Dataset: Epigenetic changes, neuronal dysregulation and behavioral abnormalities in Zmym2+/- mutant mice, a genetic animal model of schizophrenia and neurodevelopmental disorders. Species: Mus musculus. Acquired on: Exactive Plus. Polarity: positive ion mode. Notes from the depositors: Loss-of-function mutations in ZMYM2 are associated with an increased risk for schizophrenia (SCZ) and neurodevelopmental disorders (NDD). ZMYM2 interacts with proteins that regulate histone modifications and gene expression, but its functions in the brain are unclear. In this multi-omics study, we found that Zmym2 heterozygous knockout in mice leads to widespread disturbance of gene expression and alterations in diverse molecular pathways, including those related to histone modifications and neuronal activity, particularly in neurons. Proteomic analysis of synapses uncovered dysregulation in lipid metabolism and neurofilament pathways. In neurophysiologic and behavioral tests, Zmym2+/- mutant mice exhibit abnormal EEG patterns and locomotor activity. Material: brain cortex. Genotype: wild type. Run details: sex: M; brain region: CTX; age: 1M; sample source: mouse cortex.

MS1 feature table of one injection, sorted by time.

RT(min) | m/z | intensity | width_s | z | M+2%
9.33 | 355.321 | 1.3e5 | 4 | - | -
9.33 | 816.575 | 4.2e5 | 4 | - | -
9.33 | 802.063 | 3.5e5 | 3 | - | -
9.33 | 529.462 | 2.4e5 | 3 | - | -
9.33 | 654.333 | 2.4e5 | 6 | - | -
9.33 | 531.408 | 1.6e5 | 3 | - | -
9.33 | 568.459 | 1.2e5 | 4 | - | -
9.34 | 441.298 | 2.0e5 | 7 | - | -
9.35 | 801.559 | 7.2e5 | 5 | - | -
9.35 | 787.102 | 3.3e5 | 3 | - | -
9.35 | 637.306 | 2.0e5 | 4 | - | -
9.36 | 793.633 | 4.5e5 | 6 | - | -
9.36 | 413.786 | 4.1e5 | 5 | - | -
9.36 | 808.090 | 3.4e5 | 3 | - | -
9.37 | 484.400 | 2.3e5 | 5 | - | -
9.37 | 414.287 | 2.1e5 | 3 | - | -
9.38 | 801.113 | 5.9e5 | 4 | - | -
9.38 | 605.550 | 3.9e5 | 4 | - | -
9.39 | 795.610 | 4.9e5 | 3 | - | -
9.39 | 611.541 | 2.3e5 | 2 | - | -
9.39 | 731.605 | 2.0e5 | 3 | - | -
9.39 | 255.232 | 1.2e5 | 21 | - | -
9.39 | 827.575 | 5.3e5 | 7 | - | -
9.39 | 803.576 | 3.4e5 | 3 | - | -
9.40 | 802.640 | 7.0e5 | 4 | - | -
9.40 | 579.583 | 3.0e5 | 4 | - | -
9.40 | 790.562 | 7.0e5 | 5 | - | -
9.40 | 816.574 | 2.8e5 | 4 | - | -
9.40 | 730.620 | 2.2e5 | 10 | - | -
9.41 | 825.116 | 2.1e5 | 1 | - | -
9.41 | 736.577 | 2.0e5 | 11 | - | -
9.41 | 802.574 | 6.1e5 | 5 | - | -
9.41 | 642.546 | 2.2e5 | 4 | - | -
9.41 | 897.583 | 2.1e5 | 2 | - | -
9.41 | 618.572 | 1.2e5 | 3 | - | -
9.41 | 834.537 | 2.1e5 | 2 | - | -
9.41 | 766.613 | 1.7e5 | 1 | - | -
9.41 | 832.584 | 1.4e5 | 7 | - | -
9.41 | 551.504 | 1.3e5 | 2 | - | -
9.41 | 721.557 | 1.3e5 | 3 | - | -
9.41 | 614.539 | 1.1e5 | 3 | - | -
9.41 | 385.332 | 9.6e4 | 2 | - | -
9.42 | 685.437 | 2.1e5 | 4 | - | -
9.42 | 770.650 | 1.5e5 | 2 | - | -
9.42 | 476.419 | 1.2e5 | 19 | - | -
9.42 | 810.675 | 1.2e5 | 1 | - | -
9.42 | 241.217 | 1.1e5 | 3 | - | -
9.42 | 830.648 | 7.9e5 | 4 | 1 | -
9.42 | 313.274 | 7.2e5 | 5 | 1 | -
9.42 | 803.642 | 3.8e5 | 4 | - | -
9.42 | 595.531 | 2.6e5 | 4 | - | -
9.42 | 840.546 | 2.3e5 | 2 | - | -
9.42 | 793.556 | 2.1e5 | 6 | - | -
9.42 | 815.085 | 2.0e5 | 2 | - | -
9.42 | 726.588 | 1.9e5 | 3 | - | -
9.42 | 627.536 | 1.9e5 | 2 | - | -
9.42 | 813.662 | 1.8e5 | 2 | - | -
9.42 | 649.518 | 1.8e5 | 2 | - | -
9.42 | 812.544 | 1.7e5 | 4 | - | -
9.42 | 327.078 | 1.4e5 | 3 | - | -
9.42 | 869.561 | 1.1e5 | 2 | - | -
9.43 | 807.597 | 7.8e5 | 3 | 1 | -
9.43 | 577.519 | 5.9e5 | 4 | 1 | -
9.43 | 834.643 | 4.8e5 | 2 | 1 | -
9.43 | 339.289 | 4.5e5 | 3 | 1 | -
9.43 | 878.586 | 4.4e5 | 3 | - | -
9.43 | 644.562 | 2.6e5 | 3 | 1 | -
9.43 | 826.676 | 2.6e5 | 2 | - | -
9.43 | 544.495 | 1.9e5 | 5 | - | -
9.43 | 419.353 | 1.8e5 | 11 | - | -
9.43 | 716.604 | 1.6e5 | 5 | - | -
9.43 | 876.587 | 1.1e5 | 2 | - | -
9.43 | 633.486 | 5.2e5 | 2 | 1 | -
9.43 | 591.498 | 1.4e5 | 1 | - | -
9.43 | 686.441 | 1.2e5 | 5 | - | -
9.43 | 327.290 | 1.2e5 | 44 | - | -
9.43 | 399.348 | 1.1e5 | 18 | - | -
9.43 | 297.279 | 9.6e4 | 71 | - | -
9.44 | 822.537 | 1.9e5 | 3 | - | -
9.44 | 714.589 | 1.7e5 | 8 | 1 | -
9.44 | 738.543 | 1.4e5 | 2 | - | -
9.44 | 236.066 | 1.0e5 | 3 | - | -
9.44 | 716.560 | 6.8e5 | 3 | 1 | -
9.44 | 796.524 | 2.9e5 | 2 | - | -
9.44 | 795.573 | 2.8e5 | 5 | - | -
9.44 | 921.593 | 1.9e5 | 2 | - | -
9.44 | 760.618 | 1.6e5 | 4 | - | -
9.44 | 696.504 | 1.0e5 | 14 | - | -
9.45 | 761.654 | 7.7e5 | 4 | 1 | -
9.45 | 813.118 | 2.5e5 | 3 | - | -
9.45 | 827.660 | 2.5e5 | 3 | 1 | -
9.45 | 866.592 | 1.9e5 | 4 | 1 | -
9.45 | 826.629 | 1.6e5 | 2 | - | -
9.45 | 526.448 | 1.2e5 | 21 | - | -
9.45 | 722.511 | 1.1e5 | 9 | - | -
9.45 | 246.206 | 8.3e4 | 6 | - | -
9.45 | 796.664 | 3.5e5 | 5 | - | -
9.45 | 823.612 | 2.8e5 | 2 | 2 | -
9.45 | 852.588 | 1.5e5 | 2 | - | -
9.45 | 758.607 | 1.5e5 | 2 | - | -
9.45 | 904.602 | 1.1e5 | 4 | - | -
9.45 | 348.312 | 9.7e4 | 9 | - | -
9.45 | 226.217 | 9.0e4 | 13 | - | -
9.45 | 272.259 | 8.5e4 | 31 | - | -
9.45 | 766.576 | 5.1e5 | 3 | 1 | -
9.45 | 654.333 | 2.5e5 | 8 | - | -
9.45 | 820.656 | 7.9e4 | 3 | - | -
9.46 | 820.580 | 3.8e5 | 7 | 1 | -
9.46 | 721.508 | 2.0e5 | 7 | - | -
9.46 | 538.540 | 1.4e5 | 5 | - | -
9.46 | 566.552 | 1.0e5 | 10 | - | -
9.46 | 550.630 | 8.2e4 | 3 | - | -
9.46 | 467.411 | 8.1e4 | 3 | - | -
9.46 | 754.618 | 7.9e4 | 2 | - | -
9.46 | 807.634 | 1.3e5 | 2 | - | -
9.46 | 226.181 | 7.6e4 | 1 | - | -
9.47 | 818.648 | 5.7e5 | 4 | - | -
9.47 | 797.667 | 2.3e5 | 4 | - | -
9.47 | 285.243 | 1.2e5 | 11 | - | -
9.47 | 618.545 | 1.1e5 | 4 | - | -
9.47 | 278.233 | 1.1e5 | 34 | - | -
9.47 | 733.560 | 1.1e5 | 6 | - | -
9.47 | 458.348 | 9.7e4 | 11 | - | -
9.47 | 495.405 | 9.6e4 | 1 | - | -
9.47 | 601.521 | 9.0e4 | 3 | - | -
9.47 | 814.115 | 8.4e4 | 3 | - | -
9.47 | 619.549 | 8.3e4 | 2 | - | -
9.47 | 361.274 | 7.7e4 | 3 | - | -
9.47 | 638.609 | 4.9e5 | 4 | - | -
9.47 | 884.613 | 2.6e5 | 3 | - | -
9.47 | 908.626 | 1.4e5 | 4 | - | -
9.47 | 388.255 | 9.3e4 | 2 | - | -
9.47 | 598.469 | 8.6e4 | 1 | - | -
9.47 | 532.441 | 8.3e4 | 3 | - | -
9.47 | 898.630 | 8.2e4 | 3 | - | -
9.47 | 676.588 | 8.0e4 | 2 | - | -
9.48 | 863.636 | 4.7e5 | 3 | - | -
9.48 | 578.588 | 1.0e5 | 3 | - | -
9.48 | 732.555 | 1.0e5 | 9 | - | -
9.48 | 621.602 | 4.2e5 | 4 | 1 | -
9.48 | 819.652 | 2.0e5 | 4 | - | -
9.48 | 447.348 | 1.9e5 | 294 | - | -
9.48 | 804.675 | 1.6e5 | 3 | - | -
9.48 | 743.624 | 1.1e5 | 4 | - | -
9.48 | 828.585 | 9.5e4 | 3 | - | -
9.49 | 639.613 | 2.4e5 | 3 | - | -
9.49 | 602.589 | 1.9e5 | 4 | 1 | -
9.49 | 858.526 | 1.4e5 | 11 | - | -
9.49 | 598.506 | 9.5e4 | 19 | - | -
9.49 | 514.448 | 7.9e4 | 3 | - | -
9.49 | 833.660 | 4.2e5 | 6 | - | -
9.49 | 834.653 | 3.0e5 | 2 | - | -
9.49 | 907.622 | 2.5e5 | 4 | - | -
9.49 | 885.618 | 1.4e5 | 3 | - | -
9.49 | 428.374 | 1.3e5 | 42 | - | -
9.49 | 757.639 | 1.3e5 | 12 | - | -
9.49 | 908.587 | 1.2e5 | 2 | - | -
9.49 | 634.578 | 9.4e4 | 2 | - | -
9.49 | 385.236 | 9.3e4 | 10 | - | -
9.49 | 565.520 | 9.1e4 | 9 | - | -
9.49 | 400.343 | 8.5e4 | 4 | - | -
9.49 | 701.592 | 2.2e5 | 3 | - | -
9.49 | 744.635 | 1.8e5 | 6 | - | -
9.49 | 642.581 | 1.3e5 | 3 | - | -
9.49 | 596.490 | 1.1e5 | 17 | - | -
9.49 | 584.454 | 8.6e4 | 5 | - | -
9.49 | 486.416 | 8.5e4 | 10 | - | -
9.49 | 654.532 | 8.4e4 | 6 | - | -
9.50 | 550.511 | 3.0e5 | 19 | - | -
9.50 | 707.503 | 1.6e5 | 3 | - | -
9.50 | 698.595 | 9.5e4 | 6 | - | -
9.50 | 425.400 | 8.5e4 | 14 | - | -
9.50 | 500.396 | 9.7e4 | 8 | - | -
9.50 | 355.285 | 9.0e4 | 33 | - | -
9.51 | 700.589 | 4.9e5 | 3 | - | -
9.51 | 553.461 | 2.6e5 | 9 | - | -
9.51 | 668.562 | 1.4e5 | 3 | - | -
9.51 | 702.593 | 1.3e5 | 3 | - | -
9.51 | 425.364 | 1.2e5 | 21 | - | -
9.51 | 625.520 | 1.1e5 | 3 | - | -
9.51 | 756.552 | 8.7e4 | 5 | - | -
9.51 | 411.384 | 8.5e4 | 18 | - | -
9.51 | 601.561 | 8.0e4 | 3 | - | -
9.51 | 708.581 | 7.6e4 | 4 | - | -
9.51 | 695.501 | 3.3e5 | 13 | - | -
9.51 | 359.316 | 1.6e5 | 292 | - | -
9.51 | 708.508 | 1.2e5 | 3 | - | -
9.51 | 775.256 | 9.7e4 | 2 | 1 | -
9.51 | 528.500 | 9.5e4 | 5 | - | -
9.51 | 529.464 | 9.3e4 | 8 | - | -
9.51 | 610.506 | 8.7e4 | 5 | - | -
9.51 | 481.427 | 8.7e4 | 2 | - | -
9.52 | 773.654 | 4.5e5 | 3 | 1 | -
9.52 | 768.589 | 3.7e5 | 3 | 1 | -
9.52 | 481.463 | 1.5e5 | 5 | - | -
9.52 | 570.438 | 1.1e5 | 7 | - | -
9.52 | 605.513 | 1.1e5 | 6 | - | -
9.52 | 726.542 | 5.9e5 | 3 | 1 | -
9.52 | 857.720 | 4.1e5 | 3 | 1 | 23
9.52 | 756.635 | 2.6e5 | 8 | - | -
